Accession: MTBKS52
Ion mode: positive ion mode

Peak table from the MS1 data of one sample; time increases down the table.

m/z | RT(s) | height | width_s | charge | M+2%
110.007 | 77 | 6.4e0 | 9 | - | -
383.088 | 77 | 2.9e1 | 4 | - | -
174.077 | 78 | 3.1e1 | 4 | - | -
514.122 | 78 | 3.1e1 | 4 | - | -
396.036 | 78 | 2.2e1 | 6 | - | -
379.988 | 78 | 8.1e0 | 3 | - | -
514.134 | 78 | 4.5e1 | 6 | - | -
134.045 | 78 | 1.5e1 | 9 | - | -
405.987 | 78 | 1.3e1 | 5 | - | -
409.001 | 78 | 1.2e1 | 5 | - | -
406.996 | 78 | 1.1e1 | 5 | - | -
257.571 | 79 | 1.4e1 | 3 | - | -
219.101 | 79 | 3.2e1 | 3 | - | -
189.040 | 79 | 1.9e1 | 10 | - | -
101.021 | 79 | 1.8e1 | 5 | - | -
127.041 | 79 | 1.7e1 | 10 | - | -
441.018 | 79 | 8.1e0 | 4 | - | -
136.063 | 80 | 4.0e1 | 3 | - | -
147.079 | 80 | 2.8e1 | 3 | - | -
115.039 | 80 | 2.0e1 | 7 | - | -
189.045 | 80 | 2.1e1 | 9 | - | -
139.006 | 81 | 3.5e1 | 4 | - | -
263.962 | 82 | 1.5e1 | 4 | - | -
123.052 | 82 | 2.6e1 | 5 | - | -
453.004 | 82 | 1.9e1 | 3 | - | -
434.995 | 82 | 1.0e1 | 4 | - | -
147.028 | 82 | 9.5e0 | 7 | - | -
157.016 | 83 | 3.8e1 | 10 | - | -
141.962 | 83 | 2.8e1 | 12 | - | -
147.075 | 83 | 1.6e1 | 8 | - | -
465.990 | 83 | 1.0e1 | 4 | - | -
159.041 | 83 | 6.1e0 | 9 | - | -
397.055 | 83 | 1.1e1 | 4 | - | -
134.045 | 84 | 1.7e1 | 8 | - | -
130.967 | 84 | 1.3e1 | 5 | - | -
102.050 | 84 | 9.0e0 | 4 | - | -
131.038 | 84 | 8.1e0 | 7 | - | -
104.056 | 85 | 3.0e1 | 6 | - | -
104.107 | 85 | 3.5e1 | 13 | - | -
128.955 | 85 | 1.7e1 | 11 | - | -
145.016 | 85 | 9.1e0 | 6 | - | -
285.960 | 86 | 1.2e1 | 2 | - | -
419.972 | 86 | 3.2e1 | 9 | - | -
268.966 | 86 | 1.5e1 | 3 | - | -
348.071 | 87 | 4.6e1 | 4 | - | -
408.011 | 87 | 1.6e1 | 9 | - | -
113.965 | 87 | 1.3e1 | 4 | - | -
273.958 | 87 | 7.8e0 | 3 | - | -
145.009 | 87 | 6.7e0 | 6 | - | -
464.996 | 88 | 1.2e1 | 4 | - | -
215.015 | 89 | 2.2e1 | 4 | - | -
187.025 | 89 | 2.2e1 | 4 | - | -
291.960 | 89 | 1.1e1 | 3 | - | -
485.024 | 90 | 1.6e1 | 7 | - | -
171.024 | 90 | 8.1e0 | 3 | - | -
148.061 | 90 | 3.2e1 | 8 | - | -
228.050 | 90 | 3.0e1 | 3 | - | -
123.008 | 90 | 2.4e1 | 6 | - | -
116.069 | 90 | 1.4e1 | 9 | - | -
447.979 | 90 | 1.3e1 | 5 | - | -
215.019 | 91 | 4.6e1 | 4 | - | -
130.050 | 91 | 3.4e1 | 5 | - | -
391.989 | 91 | 3.4e1 | 7 | - | -
435.982 | 91 | 2.2e1 | 5 | - | -
887.939 | 91 | 6.1e0 | 3 | - | -
439.998 | 91 | 4.6e1 | 3 | - | -
277.034 | 91 | 3.9e1 | 3 | - | -
406.148 | 91 | 2.8e1 | 5 | - | -
589.067 | 91 | 2.1e1 | 5 | - | -
223.061 | 91 | 1.1e1 | 3 | - | -
338.195 | 91 | 9.1e0 | 3 | - | -
293.586 | 91 | 7.1e0 | 3 | - | -
189.126 | 92 | 2.9e1 | 4 | - | -
338.103 | 93 | 2.3e1 | 5 | - | -
153.044 | 93 | 1.8e1 | 7 | - | -
143.958 | 93 | 1.5e1 | 8 | - | -
247.048 | 93 | 6.1e0 | 5 | - | -
229.159 | 95 | 3.5e1 | 4 | - | -
175.114 | 95 | 2.1e1 | 5 | - | -
246.146 | 95 | 1.1e1 | 5 | - | -
114.968 | 95 | 1.0e1 | 3 | - | -
124.047 | 95 | 6.4e0 | 3 | - | -
256.128 | 96 | 1.8e1 | 6 | - | -
127.036 | 96 | 1.4e1 | 4 | - | -
148.060 | 96 | 1.5e1 | 7 | - | -
322.090 | 96 | 8.1e0 | 3 | - | -
382.072 | 97 | 8.0e0 | 4 | - | -
256.132 | 97 | 1.4e1 | 5 | - | -
211.972 | 98 | 2.4e1 | 6 | - | -
147.082 | 98 | 8.1e0 | 5 | - | -
228.970 | 99 | 3.9e1 | 4 | - | -
130.967 | 99 | 2.3e1 | 9 | - | -
170.077 | 99 | 1.1e1 | 3 | - | -
136.078 | 100 | 1.0e1 | 4 | - | -
245.009 | 101 | 7.1e0 | 3 | - | -
112.965 | 101 | 6.1e0 | 5 | - | -
121.065 | 101 | 1.0e1 | 5 | - | -
102.089 | 101 | 1.0e1 | 3 | - | -
170.084 | 102 | 1.2e1 | 6 | - | -
120.063 | 102 | 6.1e0 | 4 | - | -
182.084 | 102 | 5.0e1 | 7 | - | -
201.960 | 103 | 1.1e1 | 4 | - | -
147.081 | 103 | 8.9e0 | 3 | - | -
193.927 | 104 | 6.1e0 | 5 | - | -
114.975 | 104 | 9.1e0 | 4 | - | -
159.972 | 105 | 7.1e0 | 4 | - | -
202.949 | 105 | 7.1e0 | 6 | - | -
121.069 | 108 | 2.6e1 | 3 | - | -
645.175 | 109 | 4.1e1 | 5 | - | -
524.190 | 109 | 1.7e1 | 4 | - | -
137.076 | 109 | 9.6e0 | 2 | - | -
190.068 | 109 | 1.6e1 | 3 | - | -
148.057 | 109 | 1.4e1 | 9 | - | -
172.058 | 109 | 1.2e1 | 2 | - | -
386.111 | 109 | 7.6e0 | 5 | - | -
102.091 | 109 | 6.1e0 | 5 | - | -
217.124 | 110 | 1.6e1 | 4 | - | -
308.097 | 110 | 1.4e1 | 4 | - | -
153.070 | 110 | 7.1e0 | 5 | - | -
129.019 | 111 | 1.2e1 | 3 | - | -
189.958 | 112 | 3.5e1 | 4 | - | -
205.116 | 112 | 2.2e1 | 4 | - | -
471.057 | 112 | 1.3e1 | 4 | - | -
187.112 | 112 | 1.1e1 | 8 | - | -
538.134 | 112 | 2.8e1 | 4 | - | -
119.051 | 113 | 4.8e1 | 4 | - | -
299.075 | 113 | 7.1e0 | 3 | - | -
219.135 | 113 | 4.1e1 | 4 | - | -
152.061 | 113 | 3.4e1 | 3 | - | -
334.033 | 113 | 1.4e1 | 3 | - | -
275.018 | 113 | 8.1e0 | 4 | - | -
328.155 | 114 | 2.1e1 | 4 | - | -
379.043 | 114 | 8.1e0 | 3 | - | -
260.168 | 114 | 4.5e1 | 2 | - | -
189.125 | 115 | 3.2e1 | 4 | - | -
130.967 | 115 | 2.0e1 | 5 | - | -
114.977 | 115 | 9.1e0 | 11 | - | -
169.014 | 116 | 2.8e1 | 6 | - | -
118.087 | 116 | 7.1e0 | 4 | - | -
128.956 | 116 | 2.5e1 | 4 | - | -
145.932 | 117 | 9.3e0 | 3 | - | -
462.256 | 117 | 2.6e1 | 3 | - | -
449.226 | 117 | 1.3e1 | 6 | - | -
252.079 | 117 | 1.3e1 | 3 | - | -
350.057 | 117 | 1.1e1 | 2 | - | -
128.953 | 119 | 2.9e1 | 3 | - | -
158.965 | 119 | 5.0e1 | 9 | - | -
241.161 | 120 | 3.9e1 | 5 | - | -
175.114 | 120 | 1.3e1 | 4 | - | -
143.957 | 120 | 9.7e0 | 5 | - | -
233.152 | 121 | 4.6e1 | 4 | - | -
375.224 | 121 | 1.6e1 | 4 | - | -
258.149 | 121 | 2.4e1 | 4 | - | -
193.128 | 122 | 2.0e1 | 3 | - | -
122.027 | 122 | 8.1e0 | 4 | - | -
116.072 | 122 | 2.9e1 | 6 | - | -
186.077 | 123 | 2.0e1 | 5 | - | -
276.153 | 123 | 8.1e0 | 7 | - | -
113.965 | 125 | 3.8e1 | 19 | - | -
139.023 | 125 | 7.0e0 | 3 | - | -
261.148 | 125 | 4.6e1 | 2 | - | -
130.969 | 125 | 3.5e1 | 20 | - | -
128.956 | 125 | 3.1e1 | 4 | - | -
241.154 | 126 | 2.5e1 | 3 | - | -
165.065 | 126 | 7.2e0 | 4 | - | -
184.060 | 127 | 2.5e1 | 3 | - | -
201.122 | 127 | 1.4e1 | 4 | - | -
153.023 | 128 | 9.1e0 | 5 | - | -
186.960 | 129 | 2.2e1 | 7 | - | -
369.066 | 129 | 1.2e1 | 4 | - | -
230.152 | 130 | 1.1e1 | 6 | - | -
481.118 | 131 | 1.8e1 | 6 | - | -
114.975 | 131 | 8.8e0 | 6 | - | -
570.112 | 132 | 7.1e0 | 4 | - | -
152.059 | 133 | 9.0e0 | 3 | - | -
189.129 | 134 | 1.0e1 | 4 | - | -
100.507 | 135 | 8.1e0 | 9 | - | -
160.075 | 136 | 2.8e1 | 4 | - | -
151.100 | 136 | 1.0e1 | 4 | - | -
375.192 | 136 | 9.1e0 | 3 | - | -
111.024 | 137 | 1.3e1 | 4 | - | -
383.169 | 137 | 1.2e1 | 3 | - | -
538.138 | 138 | 4.5e1 | 3 | - | -
114.981 | 139 | 9.1e0 | 4 | - | -
120.084 | 139 | 1.0e1 | 2 | - | -
145.945 | 140 | 1.4e1 | 4 | - | -
115.964 | 140 | 6.6e0 | 3 | - | -
284.138 | 141 | 1.0e1 | 4 | - | -
381.223 | 141 | 7.1e0 | 5 | - | -
152.061 | 141 | 1.1e1 | 3 | - | -
243.045 | 141 | 1.1e1 | 5 | - | -
117.935 | 142 | 8.9e0 | 7 | - | -
115.968 | 142 | 1.1e1 | 4 | - | -
179.052 | 143 | 3.9e1 | 8 | - | -
110.019 | 143 | 9.1e0 | 8 | - | -
130.048 | 143 | 7.1e0 | 11 | - | -
130.969 | 143 | 4.5e1 | 25 | - | -
215.143 | 143 | 3.2e1 | 6 | - | -
111.987 | 143 | 1.1e1 | 2 | - | -
166.083 | 144 | 1.9e1 | 4 | - | -
159.962 | 144 | 7.1e0 | 7 | - | -
114.976 | 145 | 1.3e1 | 9 | - | -
321.098 | 145 | 4.2e1 | 5 | - | -
111.021 | 145 | 1.9e1 | 6 | - | -
156.970 | 145 | 6.1e0 | 3 | - | -
169.054 | 146 | 2.7e1 | 4 | - | -
554.715 | 146 | 6.1e0 | 6 | - | -
186.961 | 147 | 2.5e1 | 13 | - | -
138.053 | 147 | 1.6e1 | 4 | - | -
248.131 | 147 | 1.3e1 | 4 | - | -
343.194 | 147 | 1.0e1 | 3 | - | -
432.246 | 148 | 1.3e1 | 5 | - | -
417.237 | 148 | 1.2e1 | 3 | - | -
275.120 | 148 | 9.1e0 | 6 | - | -
154.992 | 148 | 8.1e0 | 4 | - | -
128.956 | 149 | 4.2e1 | 8 | - | -
288.193 | 149 | 2.5e1 | 2 | - | -
459.217 | 149 | 8.9e0 | 4 | - | -
452.179 | 150 | 2.3e1 | 4 | - | -
143.116 | 150 | 7.1e0 | 3 | - | -
156.968 | 152 | 7.1e0 | 3 | - | -
114.972 | 152 | 1.0e1 | 3 | - | -
111.023 | 153 | 1.8e1 | 7 | - | -
149.064 | 153 | 3.7e1 | 4 | - | -
173.124 | 154 | 9.2e0 | 6 | - | -
112.964 | 154 | 1.0e1 | 10 | - | -
398.143 | 155 | 2.5e1 | 3 | - | -
115.968 | 155 | 9.1e0 | 4 | - | -
745.378 | 155 | 4.2e1 | 7 | 1 | -
137.061 | 155 | 4.1e1 | 4 | - | -
344.084 | 155 | 3.9e1 | 3 | - | -
173.134 | 156 | 7.1e0 | 4 | - | -
332.191 | 157 | 3.3e1 | 3 | - | -
359.234 | 157 | 1.8e1 | 4 | - | -
317.190 | 158 | 4.5e1 | 3 | - | -
128.955 | 158 | 3.9e1 | 32 | - | -
155.035 | 159 | 3.2e1 | 3 | - | -
111.020 | 159 | 2.0e1 | 6 | - | -
100.508 | 159 | 6.1e0 | 4 | - | -
227.108 | 160 | 2.6e1 | 3 | - | -
166.091 | 161 | 1.8e1 | 7 | - | -
142.963 | 161 | 8.1e0 | 5 | - | -
111.984 | 161 | 1.0e1 | 4 | - | -
116.076 | 162 | 9.1e0 | 4 | - | -
455.176 | 163 | 1.6e1 | 3 | - | -
114.972 | 164 | 1.1e1 | 5 | - | -
332.203 | 164 | 9.1e0 | 4 | - | -
246.148 | 166 | 4.1e1 | 3 | - | -
422.161 | 166 | 2.1e1 | 5 | - | -
116.074 | 166 | 1.0e1 | 8 | - | -
186.956 | 166 | 3.0e1 | 4 | - | -
274.180 | 167 | 3.6e1 | 3 | - | -
111.018 | 167 | 2.2e1 | 8 | - | -
158.005 | 167 | 1.7e1 | 6 | - | -
112.020 | 167 | 8.9e0 | 3 | - | -
186.960 | 169 | 2.0e1 | 6 | - | -
100.511 | 169 | 7.1e0 | 6 | - | -
141.961 | 169 | 4.9e1 | 21 | - | -
143.956 | 169 | 8.1e0 | 4 | - | -
234.160 | 171 | 1.8e1 | 2 | - | -
817.409 | 171 | 1.4e1 | 3 | - | -
102.021 | 172 | 7.1e0 | 4 | - | -
128.951 | 173 | 4.0e1 | 5 | - | -
130.969 | 173 | 4.0e1 | 15 | - | -
816.428 | 173 | 1.7e1 | 5 | - | -
110.020 | 174 | 1.1e1 | 4 | - | -
159.965 | 174 | 8.1e0 | 5 | - | -
130.007 | 174 | 7.1e0 | 3 | - | -
360.219 | 174 | 5.0e1 | 3 | - | -
186.955 | 174 | 2.4e1 | 4 | - | -
145.930 | 175 | 1.1e1 | 8 | - | -
116.069 | 175 | 9.2e0 | 4 | - | -
141.960 | 175 | 4.0e1 | 5 | - | -
350.072 | 176 | 4.8e1 | 2 | - | -
113.964 | 176 | 4.0e1 | 2 | - | -
156.974 | 176 | 9.1e0 | 7 | - | -
229.160 | 177 | 4.2e1 | 7 | - | -
314.188 | 177 | 2.7e1 | 3 | - | -
111.023 | 177 | 1.8e1 | 9 | - | -
182.976 | 177 | 1.0e1 | 6 | - | -
333.220 | 178 | 1.0e1 | 4 | - | -
235.060 | 178 | 2.1e1 | 4 | - | -
102.091 | 179 | 1.0e1 | 5 | - | -
227.175 | 179 | 6.1e0 | 5 | - | -
199.993 | 179 | 7.5e0 | 3 | - | -
169.977 | 180 | 7.1e0 | 6 | - | -
128.953 | 180 | 3.6e1 | 7 | - | -
111.984 | 180 | 1.3e1 | 10 | - | -
117.934 | 181 | 9.1e0 | 4 | - | -
111.020 | 182 | 2.1e1 | 5 | - | -
450.164 | 182 | 2.1e1 | 2 | - | -
130.968 | 182 | 4.3e1 | 6 | - | -
302.215 | 183 | 3.1e1 | 3 | - | -
186.956 | 183 | 2.3e1 | 6 | - | -
115.966 | 184 | 1.1e1 | 6 | - | -
198.001 | 184 | 3.8e1 | 2 | - | -
110.021 | 185 | 1.2e1 | 4 | - | -
120.084 | 185 | 7.1e0 | 5 | - | -
290.178 | 186 | 1.1e1 | 3 | - | -
236.143 | 186 | 2.5e1 | 3 | - | -
116.073 | 186 | 1.7e1 | 5 | - | -
158.007 | 186 | 1.7e1 | 6 | - | -
141.962 | 187 | 4.3e1 | 18 | - | -
111.020 | 187 | 2.1e1 | 4 | - | -
186.963 | 188 | 2.8e1 | 4 | - | -
545.318 | 189 | 1.0e1 | 4 | - | -
288.196 | 190 | 1.9e1 | 4 | - | -
112.964 | 190 | 1.0e1 | 8 | - | -
380.198 | 191 | 1.0e1 | 3 | - | -
574.241 | 191 | 2.9e1 | 3 | - | -
207.108 | 191 | 9.0e0 | 4 | - | -
525.228 | 192 | 9.1e0 | 4 | - | -
169.973 | 192 | 7.1e0 | 7 | - | -
130.060 | 192 | 1.0e1 | 3 | - | -
443.038 | 193 | 1.4e1 | 4 | - | -
112.017 | 194 | 1.4e1 | 3 | - | -
102.092 | 194 | 6.1e0 | 5 | - | -
128.952 | 194 | 3.9e1 | 12 | - | -
727.211 | 196 | 4.6e1 | 3 | - | -
110.020 | 196 | 1.1e1 | 9 | - | -
115.965 | 196 | 1.1e1 | 7 | - | -
467.202 | 196 | 7.1e0 | 4 | - | -
111.018 | 197 | 2.5e1 | 13 | - | -
114.970 | 197 | 1.4e1 | 8 | - | -
112.022 | 197 | 9.2e0 | 5 | - | -
405.233 | 197 | 8.1e0 | 3 | - | -
420.148 | 198 | 4.7e1 | 2 | - | -
158.004 | 198 | 1.8e1 | 7 | - | -
277.122 | 198 | 4.5e1 | 3 | - | -
130.968 | 198 | 4.5e1 | 28 | - | -
141.963 | 199 | 3.9e1 | 4 | - | -
128.956 | 199 | 3.7e1 | 5 | - | -
111.984 | 199 | 1.1e1 | 4 | - | -
112.965 | 200 | 9.6e0 | 5 | - | -
758.231 | 200 | 2.9e1 | 3 | - | -
117.936 | 200 | 1.1e1 | 4 | - | -
227.172 | 201 | 1.8e1 | 3 | - | -
115.966 | 201 | 1.2e1 | 5 | - | -
600.176 | 202 | 1.7e1 | 8 | - | -
169.976 | 202 | 8.1e0 | 2 | - | -
258.896 | 202 | 7.1e0 | 3 | - | -
581.155 | 202 | 4.1e1 | 3 | 1 | -
524.740 | 203 | 1.6e1 | 3 | - | -
259.115 | 203 | 1.2e1 | 6 | - | -
259.107 | 204 | 9.1e0 | 5 | - | -
295.160 | 204 | 1.7e1 | 3 | - | -
147.047 | 205 | 5.0e1 | 5 | - | -
113.964 | 205 | 4.2e1 | 8 | - | -
141.960 | 205 | 4.5e1 | 12 | - | -
339.103 | 205 | 2.3e1 | 4 | - | -
148.057 | 207 | 7.0e0 | 3 | - | -
128.956 | 208 | 4.6e1 | 3 | - | -
100.508 | 208 | 1.0e1 | 5 | - | -
116.071 | 208 | 9.2e0 | 5 | - | -
111.021 | 209 | 2.5e1 | 14 | - | -
143.965 | 209 | 1.0e1 | 10 | - | -
102.092 | 210 | 8.1e0 | 8 | - | -
141.963 | 210 | 4.6e1 | 4 | - | -
374.233 | 211 | 4.7e1 | 5 | - | -
128.958 | 211 | 4.1e1 | 4 | - | -
169.984 | 212 | 9.5e0 | 2 | - | -
159.962 | 212 | 7.1e0 | 8 | - | -
457.119 | 212 | 4.2e1 | 5 | - | -
130.970 | 212 | 3.1e1 | 5 | - | -
127.077 | 213 | 3.5e1 | 3 | - | -
154.991 | 213 | 1.1e1 | 3 | - | -
727.210 | 214 | 1.4e1 | 4 | - | -
145.929 | 214 | 7.1e0 | 4 | - | -
436.179 | 215 | 5.0e1 | 12 | - | -
609.110 | 216 | 3.7e1 | 3 | - | -
1795.366 | 216 | 3.6e1 | 3 | - | -
680.080 | 216 | 4.3e1 | 3 | - | -
635.071 | 216 | 4.3e1 | 3 | - | -
1217.201 | 216 | 3.1e1 | 2 | - | -
318.037 | 216 | 1.9e1 | 3 | - | -
619.116 | 216 | 1.5e1 | 3 | - | -
634.072 | 217 | 3.7e1 | 3 | - | -
102.012 | 217 | 7.1e0 | 5 | - | -
110.021 | 218 | 1.1e1 | 8 | - | -
518.280 | 218 | 7.1e0 | 5 | - | -
130.160 | 218 | 3.0e1 | 3 | - | -
369.116 | 219 | 2.0e1 | 4 | - | -
100.509 | 219 | 8.0e0 | 17 | - | -
431.258 | 220 | 9.1e0 | 3 | - | -
453.176 | 220 | 1.2e1 | 3 | - | -
293.121 | 221 | 5.1e1 | 3 | - | -
102.093 | 221 | 9.0e0 | 4 | - | -
111.987 | 222 | 1.7e1 | 9 | - | -
112.957 | 222 | 9.1e0 | 4 | - | -
114.972 | 222 | 1.3e1 | 5 | - | -
112.018 | 223 | 1.4e1 | 6 | - | -
208.946 | 223 | 8.1e0 | 4 | - | -
141.962 | 224 | 3.7e1 | 7 | - | -
110.018 | 224 | 1.1e1 | 5 | - | -
439.195 | 224 | 7.1e0 | 4 | - | -
112.961 | 224 | 8.7e0 | 6 | - | -
111.020 | 225 | 2.6e1 | 14 | - | -
115.965 | 225 | 1.5e1 | 6 | - | -
667.847 | 225 | 4.8e1 | 3 | - | -
128.953 | 225 | 3.9e1 | 13 | - | -
